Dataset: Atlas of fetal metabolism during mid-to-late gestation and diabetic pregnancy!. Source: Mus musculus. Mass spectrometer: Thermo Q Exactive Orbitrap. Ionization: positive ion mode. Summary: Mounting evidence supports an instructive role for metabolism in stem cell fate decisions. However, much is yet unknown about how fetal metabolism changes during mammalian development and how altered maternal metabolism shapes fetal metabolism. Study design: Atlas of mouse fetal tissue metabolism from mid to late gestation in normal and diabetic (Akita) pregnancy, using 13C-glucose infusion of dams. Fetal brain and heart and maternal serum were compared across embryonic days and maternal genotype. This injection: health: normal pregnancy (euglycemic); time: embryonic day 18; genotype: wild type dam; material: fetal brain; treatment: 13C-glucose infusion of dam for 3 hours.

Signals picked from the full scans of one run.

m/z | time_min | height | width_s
198.1478 | 1.82 | 1.4e5 | 21
173.1163 | 1.82 | 9.3e4 | 27
266.2042 | 1.87 | 1.6e5 | 15
83.0848 | 1.87 | 1.6e5 | 15
180.1009 | 1.87 | 1.5e5 | 18
400.2418 | 1.87 | 1.3e5 | 317
183.1007 | 1.87 | 1.0e5 | 28
274.2726 | 1.87 | 9.7e4 | 12
221.1636 | 1.87 | 9.1e4 | 15
283.1737 | 1.91 | 1.9e5 | 9
193.1425 | 1.91 | 1.4e5 | 9
188.1635 | 1.91 | 1.4e5 | 15
219.1117 | 1.91 | 1.3e5 | 12
221.1686 | 1.91 | 1.2e5 | 12
179.1784 | 1.91 | 6.5e4 | 21
158.1167 | 1.96 | 1.7e5 | 25
88.0753 | 1.96 | 1.7e5 | 21
215.1743 | 1.96 | 1.5e5 | 12
193.1562 | 1.96 | 1.5e5 | 24
218.1375 | 1.96 | 1.0e5 | 22
283.2495 | 1.96 | 9.6e4 | 15
107.0853 | 1.96 | 9.0e4 | 12
172.1516 | 1.96 | 6.7e4 | 60
179.0628 | 1.96 | 6.3e4 | 25
217.1058 | 2.01 | 1.6e5 | 12
117.0906 | 2.01 | 1.3e5 | 15
186.1115 | 2.01 | 1.2e5 | 19
585.5295 | 2.01 | 1.0e5 | 25
228.1218 | 2.01 | 1.0e5 | 16
139.1110 | 2.01 | 9.9e4 | 24
100.0756 | 2.01 | 9.4e4 | 50
313.1737 | 2.01 | 6.5e4 | 248
261.1194 | 2.01 | 6.1e4 | 188
194.1166 | 2.07 | 1.4e5 | 241
257.1479 | 2.07 | 6.3e4 | 157
137.0801 | 2.07 | 5.4e4 | 22
305.2626 | 2.12 | 1.9e5 | 40
383.3247 | 2.12 | 1.4e5 | 50
125.0704 | 2.12 | 1.1e5 | 25
314.1448 | 2.12 | 9.0e4 | 225
260.1843 | 2.12 | 6.2e4 | 41
376.3402 | 2.12 | 4.4e4 | 22
192.0679 | 2.17 | 1.7e5 | 51
168.1221 | 2.17 | 1.4e5 | 22
130.0857 | 2.17 | 1.3e5 | 47
462.2954 | 2.17 | 8.2e4 | 16
112.0867 | 2.17 | 6.2e4 | 105
146.1168 | 2.17 | 5.5e4 | 22
340.2936 | 2.17 | 2.9e4 | 26
222.0514 | 2.23 | 1.7e5 | 26
151.0958 | 2.23 | 1.6e5 | 29
152.0465 | 2.23 | 1.2e5 | 124
445.1623 | 2.23 | 9.9e4 | 70
258.2692 | 2.23 | 6.6e4 | 19
282.1554 | 2.28 | 8.7e4 | 26
190.0489 | 2.28 | 8.6e4 | 54
164.0660 | 2.28 | 5.7e4 | 112
173.1277 | 2.28 | 4.5e4 | 32
134.0805 | 2.28 | 4.1e4 | 32
127.0861 | 2.28 | 2.4e4 | 28
208.1533 | 2.33 | 1.7e5 | 35
144.0648 | 2.33 | 1.1e5 | 61
234.1323 | 2.33 | 9.3e4 | 92
579.3657 | 2.33 | 7.4e4 | 19
212.1034 | 2.33 | 5.4e4 | 51
180.0645 | 2.33 | 5.1e4 | 42
155.0807 | 2.33 | 4.3e4 | 45
269.1481 | 2.33 | 3.2e4 | 51
223.0951 | 2.33 | 2.6e4 | 96
246.2413 | 2.33 | 2.2e4 | 25
509.1817 | 2.38 | 6.8e4 | 38
142.0856 | 2.38 | 4.2e4 | 157
432.2353 | 2.38 | 3.8e4 | 163
752.5169 | 2.38 | 2.9e4 | 16
141.1128 | 2.38 | 2.8e4 | 67
136.0610 | 2.44 | 9.1e4 | 42
174.0211 | 2.44 | 7.0e4 | 41
176.0367 | 2.44 | 6.0e4 | 45
161.0913 | 2.44 | 5.5e4 | 38
212.1303 | 2.44 | 5.4e4 | 22
213.0933 | 2.44 | 5.1e4 | 80
216.0654 | 2.44 | 3.2e4 | 83
203.0473 | 2.44 | 3.1e4 | 42
212.1760 | 2.44 | 2.9e4 | 48
213.1585 | 2.44 | 2.3e4 | 204
100.1120 | 2.44 | 2.1e4 | 141
246.1686 | 2.49 | 1.6e5 | 51
127.0497 | 2.49 | 8.0e4 | 29
150.0576 | 2.49 | 7.6e4 | 32
243.0962 | 2.49 | 5.9e4 | 29
300.1009 | 2.49 | 3.4e4 | 32
146.0593 | 2.49 | 2.8e4 | 22
162.1116 | 2.49 | 2.7e4 | 45
223.1163 | 2.49 | 2.5e4 | 22
154.0967 | 2.49 | 1.7e4 | 16
405.1969 | 2.49 | 1.5e4 | 87
146.9796 | 2.54 | 1.5e5 | 35
160.0960 | 2.54 | 1.1e5 | 64
282.2212 | 2.54 | 1.1e5 | 22
476.1646 | 2.54 | 6.8e4 | 32
404.3248 | 2.54 | 6.7e4 | 16
256.0575 | 2.54 | 5.4e4 | 90
265.0780 | 2.54 | 3.9e4 | 29
170.0916 | 2.54 | 3.3e4 | 42
187.0956 | 2.54 | 1.9e4 | 39
214.2517 | 2.54 | 1.8e4 | 29
339.6190 | 2.54 | 1.4e4 | 58
123.0396 | 2.60 | 7.4e4 | 38
154.0490 | 2.60 | 4.8e4 | 32
123.0186 | 2.60 | 3.4e4 | 22
123.0914 | 2.60 | 2.9e4 | 16
145.0965 | 2.60 | 2.8e4 | 35
244.1531 | 2.60 | 2.2e4 | 55
175.0468 | 2.60 | 2.1e4 | 22
177.0650 | 2.60 | 1.7e4 | 13
287.0596 | 2.60 | 1.6e4 | 22
257.1674 | 2.60 | 1.4e4 | 106
446.1652 | 2.60 | 1.3e4 | 39
215.0755 | 2.60 | 1.3e4 | 51
102.0549 | 2.65 | 4.9e4 | 42
247.1716 | 2.65 | 1.8e4 | 38
277.1171 | 2.65 | 1.7e4 | 19
136.0385 | 2.65 | 1.5e4 | 13
281.1479 | 2.65 | 1.4e4 | 35
266.1372 | 2.70 | 1.7e4 | 35
211.1683 | 2.70 | 1.2e4 | 13
212.1273 | 2.75 | 8.8e4 | 45
209.0678 | 2.75 | 6.6e4 | 77
147.0757 | 2.75 | 4.5e4 | 35
212.0321 | 2.75 | 2.5e4 | 71
434.3320 | 2.75 | 2.1e4 | 198
461.1782 | 2.75 | 1.6e4 | 13
122.0808 | 2.75 | 1.3e4 | 68
104.0423 | 2.75 | 1.1e4 | 29
331.0002 | 2.75 | 9.9e3 | 48
128.9530 | 2.81 | 3.4e4 | 74
233.0909 | 2.81 | 3.3e4 | 39
159.0133 | 2.81 | 2.9e4 | 19
274.1746 | 2.81 | 2.3e4 | 74
262.0226 | 2.81 | 1.3e4 | 26
194.0972 | 2.81 | 1.3e4 | 32
247.1274 | 2.81 | 1.2e4 | 19
212.0899 | 2.86 | 1.6e5 | 32
212.0634 | 2.86 | 5.3e4 | 35
115.0499 | 2.86 | 4.1e4 | 26
104.0819 | 2.86 | 1.2e4 | 26
169.0600 | 2.92 | 1.2e5 | 45
212.1046 | 2.92 | 7.3e4 | 32
189.1224 | 2.92 | 4.6e4 | 80
304.2981 | 2.92 | 3.7e4 | 55
148.1324 | 2.92 | 2.6e4 | 36
166.9741 | 2.92 | 1.6e4 | 55
144.9267 | 2.92 | 1.6e4 | 61
212.0688 | 2.92 | 1.6e4 | 23
252.1077 | 2.92 | 1.6e4 | 32
236.1664 | 2.92 | 1.5e4 | 39
109.0316 | 2.92 | 1.4e4 | 29
241.1035 | 2.92 | 1.4e4 | 42
317.1523 | 2.92 | 1.2e4 | 39
118.1223 | 2.92 | 1.2e4 | 22
104.0587 | 2.92 | 1.2e4 | 52
129.0653 | 2.92 | 1.1e4 | 35
286.1016 | 2.97 | 1.1e5 | 39
168.0647 | 2.97 | 5.9e4 | 29
219.1328 | 2.97 | 5.5e4 | 45
154.0602 | 2.97 | 4.3e4 | 36
164.0367 | 2.97 | 3.8e4 | 42
260.1591 | 2.97 | 2.5e4 | 55
308.0827 | 2.97 | 2.1e4 | 29
181.0520 | 2.97 | 1.4e4 | 19
217.1172 | 3.03 | 6.2e4 | 61
462.1490 | 3.03 | 4.8e4 | 29
229.0807 | 3.03 | 2.9e4 | 32
170.0803 | 3.03 | 2.0e4 | 119
180.0867 | 3.03 | 1.9e4 | 48
316.1486 | 3.03 | 1.4e4 | 45
117.0543 | 3.03 | 1.4e4 | 32
206.0801 | 3.08 | 9.2e4 | 32
224.0904 | 3.08 | 4.8e4 | 52
309.3245 | 3.08 | 4.6e4 | 52
377.1433 | 3.08 | 3.3e4 | 42
223.1065 | 3.08 | 2.2e4 | 32
273.0441 | 3.08 | 1.7e4 | 26
325.1414 | 3.08 | 1.5e4 | 132
261.1430 | 3.08 | 1.4e4 | 45
251.0624 | 3.08 | 1.4e4 | 26
240.1007 | 3.08 | 1.4e4 | 26
272.1485 | 3.08 | 1.3e4 | 64
225.0892 | 3.08 | 1.1e4 | 29
386.1646 | 3.08 | 1.1e4 | 26
312.1283 | 3.13 | 1.1e5 | 45
220.1264 | 3.13 | 6.0e4 | 51
178.0523 | 3.13 | 4.1e4 | 58
305.0838 | 3.13 | 2.9e4 | 35
254.1006 | 3.13 | 2.8e4 | 45
454.1886 | 3.13 | 2.3e4 | 39
220.0712 | 3.13 | 2.3e4 | 13
168.1011 | 3.13 | 1.9e4 | 45
113.0707 | 3.13 | 1.9e4 | 42
193.0009 | 3.13 | 1.3e4 | 61
334.1101 | 3.13 | 1.2e4 | 26
166.0491 | 3.13 | 1.1e4 | 42
200.1828 | 3.13 | 1.1e4 | 55
289.1376 | 3.13 | 1.1e4 | 29
447.3440 | 3.13 | 1.1e4 | 48
220.0799 | 3.19 | 9.7e4 | 35
212.0591 | 3.19 | 9.0e4 | 93
220.1555 | 3.19 | 4.6e4 | 16
220.0292 | 3.19 | 4.0e4 | 39
212.1308 | 3.19 | 3.7e4 | 16
206.0472 | 3.19 | 3.2e4 | 87
165.0854 | 3.19 | 2.4e4 | 52
220.1343 | 3.19 | 2.3e4 | 45
98.0230 | 3.19 | 2.2e4 | 51
227.1012 | 3.19 | 2.0e4 | 103
164.0910 | 3.19 | 2.0e4 | 54
475.1671 | 3.19 | 1.4e4 | 23
242.0568 | 3.19 | 1.1e4 | 16
353.2049 | 3.19 | 9.7e3 | 38
248.1115 | 3.19 | 8.6e3 | 29
150.1117 | 3.24 | 8.1e4 | 45
113.0343 | 3.24 | 3.8e4 | 51
220.1311 | 3.24 | 3.4e4 | 61
311.1251 | 3.24 | 1.6e4 | 51
259.0759 | 3.24 | 1.3e4 | 29
241.0919 | 3.24 | 1.1e4 | 19
453.1850 | 3.29 | 1.0e5 | 42
461.2078 | 3.29 | 9.6e4 | 38
184.0958 | 3.29 | 8.1e4 | 54
221.1144 | 3.29 | 4.4e4 | 51
264.0803 | 3.29 | 3.6e4 | 39
178.0346 | 3.29 | 1.7e4 | 128
221.0577 | 3.29 | 1.2e4 | 32
394.3501 | 3.29 | 1.1e4 | 42
220.3779 | 3.29 | 9.7e3 | 19
281.2933 | 3.35 | 3.9e4 | 58
220.2049 | 3.35 | 3.6e4 | 38
434.0362 | 3.35 | 2.2e4 | 100
156.9976 | 3.35 | 1.8e4 | 16
191.1017 | 3.35 | 1.5e4 | 35
279.0918 | 3.35 | 1.1e4 | 13
258.0723 | 3.40 | 1.3e5 | 42
246.1130 | 3.40 | 8.9e4 | 48
220.1079 | 3.40 | 8.4e4 | 45
220.1278 | 3.40 | 7.7e4 | 38
217.0810 | 3.40 | 6.2e4 | 51
269.0993 | 3.40 | 2.4e4 | 39
346.0714 | 3.40 | 2.2e4 | 45
227.2106 | 3.40 | 1.3e4 | 93
480.2286 | 3.40 | 1.3e4 | 29
271.1123 | 3.40 | 1.2e4 | 29
268.1172 | 3.40 | 1.1e4 | 19
231.0828 | 3.40 | 1.1e4 | 16
288.2514 | 3.40 | 1.0e4 | 29
396.9135 | 3.40 | 9.7e3 | 23
479.1891 | 3.45 | 8.2e4 | 48
324.0896 | 3.45 | 5.4e4 | 48
390.2211 | 3.45 | 2.7e4 | 54
212.1771 | 3.45 | 2.3e4 | 48
212.0773 | 3.45 | 2.3e4 | 74
462.2113 | 3.45 | 1.8e4 | 32
255.1434 | 3.45 | 1.8e4 | 42
244.1029 | 3.45 | 1.4e4 | 26
280.0887 | 3.45 | 1.3e4 | 16
251.0762 | 3.45 | 1.3e4 | 29
372.0755 | 3.45 | 1.3e4 | 29
273.1429 | 3.45 | 1.2e4 | 48
243.1360 | 3.45 | 1.2e4 | 42
242.1378 | 3.45 | 1.1e4 | 35
231.1228 | 3.45 | 1.0e4 | 19
172.0596 | 3.45 | 9.4e3 | 29
220.1055 | 3.51 | 1.0e5 | 48
182.0551 | 3.51 | 8.3e4 | 45
276.1789 | 3.51 | 5.0e4 | 87
257.1114 | 3.51 | 4.2e4 | 39
220.1608 | 3.51 | 2.7e4 | 42
220.1430 | 3.51 | 2.5e4 | 23
175.1069 | 3.51 | 2.2e4 | 90
245.1168 | 3.51 | 1.9e4 | 51
392.2850 | 3.51 | 1.1e4 | 42
297.1580 | 3.51 | 9.2e3 | 39
146.0804 | 3.56 | 1.3e5 | 45
114.0546 | 3.56 | 9.2e4 | 16
90.0551 | 3.56 | 6.0e4 | 48
212.0726 | 3.56 | 3.9e4 | 39
220.0740 | 3.56 | 2.1e4 | 45
195.0956 | 3.56 | 1.7e4 | 32
239.0626 | 3.56 | 1.2e4 | 32
191.0475 | 3.56 | 1.0e4 | 29
84.0809 | 3.56 | 9.9e3 | 22
192.0856 | 3.61 | 7.5e4 | 39
242.1115 | 3.61 | 6.6e4 | 42
182.0472 | 3.61 | 6.2e4 | 35
245.0940 | 3.61 | 5.2e4 | 48
342.2001 | 3.61 | 4.2e4 | 119
234.9812 | 3.61 | 3.7e4 | 42
220.0933 | 3.61 | 3.4e4 | 26
169.0850 | 3.61 | 1.5e4 | 64
220.0888 | 3.61 | 1.5e4 | 23
214.0675 | 3.61 | 1.4e4 | 19
183.0756 | 3.61 | 1.3e4 | 42
468.2410 | 3.61 | 1.3e4 | 74
469.1933 | 3.61 | 1.3e4 | 22
162.9969 | 3.61 | 1.1e4 | 22
171.0755 | 3.67 | 1.5e5 | 45
211.9953 | 3.67 | 7.7e4 | 35
220.0826 | 3.67 | 7.5e4 | 26
185.0582 | 3.67 | 6.2e4 | 29
200.0908 | 3.67 | 5.9e4 | 48
401.0998 | 3.67 | 5.4e4 | 35
220.1437 | 3.67 | 4.1e4 | 36
137.0581 | 3.67 | 3.6e4 | 26
189.1125 | 3.67 | 3.4e4 | 271
126.0657 | 3.67 | 3.4e4 | 42
365.2046 | 3.67 | 2.5e4 | 144
139.0416 | 3.67 | 2.5e4 | 35
271.0905 | 3.67 | 2.0e4 | 26
355.1702 | 3.67 | 2.0e4 | 16
135.0749 | 3.67 | 1.8e4 | 26
176.0696 | 3.67 | 1.7e4 | 22
379.0191 | 3.67 | 1.5e4 | 13
136.0439 | 3.67 | 1.5e4 | 19
278.1152 | 3.67 | 1.4e4 | 13
293.0756 | 3.67 | 1.3e4 | 16
213.1114 | 3.67 | 1.2e4 | 48
153.1266 | 3.67 | 9.2e3 | 26
219.1408 | 3.72 | 8.9e4 | 42
215.1379 | 3.72 | 8.5e4 | 22
190.0135 | 3.72 | 8.2e4 | 32
423.0815 | 3.72 | 4.4e4 | 39
126.0214 | 3.72 | 4.1e4 | 29
258.1685 | 3.72 | 3.3e4 | 16
213.0512 | 3.72 | 2.8e4 | 32
246.1436 | 3.72 | 2.4e4 | 64
346.1587 | 3.72 | 1.8e4 | 48
360.1177 | 3.72 | 1.5e4 | 29
333.1748 | 3.78 | 7.7e4 | 16
218.1011 | 3.78 | 5.2e4 | 48
114.0613 | 3.78 | 3.1e4 | 26
186.0750 | 3.78 | 2.9e4 | 45
252.0885 | 3.78 | 2.5e4 | 39
198.0422 | 3.78 | 1.7e4 | 19
198.1226 | 3.78 | 1.4e4 | 90
347.1473 | 3.78 | 1.3e4 | 26
156.0647 | 3.78 | 1.3e4 | 22
188.0367 | 3.78 | 1.1e4 | 16
115.0862 | 3.83 | 6.6e4 | 16
115.0629 | 3.83 | 5.9e4 | 39
114.0790 | 3.83 | 5.9e4 | 19
136.0476 | 3.83 | 4.9e4 | 32
192.0678 | 3.83 | 4.7e4 | 23
114.0701 | 3.83 | 3.9e4 | 32
302.3033 | 3.83 | 3.8e4 | 32
114.0693 | 3.83 | 2.9e4 | 29
212.0527 | 3.83 | 2.8e4 | 55
158.1380 | 3.83 | 1.8e4 | 32
371.1649 | 3.83 | 1.6e4 | 16
114.0714 | 3.83 | 1.4e4 | 16
124.0388 | 3.83 | 1.2e4 | 38
240.1693 | 3.83 | 1.1e4 | 45
200.1635 | 3.83 | 1.1e4 | 58
306.1792 | 3.83 | 1.1e4 | 32
544.0971 | 3.83 | 9.6e3 | 16
325.1518 | 3.88 | 1.2e5 | 29
120.0652 | 3.88 | 6.7e4 | 42
146.1168 | 3.88 | 5.6e4 | 45
228.2672 | 3.88 | 5.2e4 | 45
227.1235 | 3.88 | 5.0e4 | 26
149.0800 | 3.88 | 4.8e4 | 35
300.2878 | 3.88 | 4.2e4 | 23
152.0368 | 3.88 | 3.1e4 | 36
236.1114 | 3.88 | 1.6e4 | 93
383.2018 | 3.88 | 1.5e4 | 26
235.1679 | 3.88 | 1.4e4 | 77
318.1890 | 3.88 | 1.2e4 | 42
166.1062 | 3.94 | 1.9e5 | 19
166.1424 | 3.94 | 1.3e5 | 23
385.1945 | 3.94 | 1.1e5 | 29
212.0611 | 3.94 | 1.1e5 | 19
166.0303 | 3.94 | 1.1e5 | 16
210.0492 | 3.94 | 9.9e4 | 29
181.0518 | 3.94 | 9.6e4 | 39
103.0540 | 3.94 | 9.4e4 | 13
170.0914 | 3.94 | 7.3e4 | 29
212.1246 | 3.94 | 7.0e4 | 42
166.1148 | 3.94 | 6.4e4 | 23
355.0910 | 3.94 | 6.1e4 | 23
333.1093 | 3.94 | 5.3e4 | 19
114.0619 | 3.94 | 4.3e4 | 29
114.0626 | 3.94 | 3.7e4 | 26
253.0915 | 3.94 | 3.3e4 | 39
166.2565 | 3.94 | 3.1e4 | 20
346.1299 | 3.94 | 3.0e4 | 20
91.0535 | 3.94 | 3.0e4 | 13
167.0651 | 3.94 | 2.6e4 | 16
447.3556 | 3.94 | 2.6e4 | 20
279.1298 | 3.94 | 2.6e4 | 26
383.1789 | 3.94 | 2.4e4 | 29
152.0559 | 3.94 | 2.3e4 | 36
114.0984 | 3.94 | 2.3e4 | 29
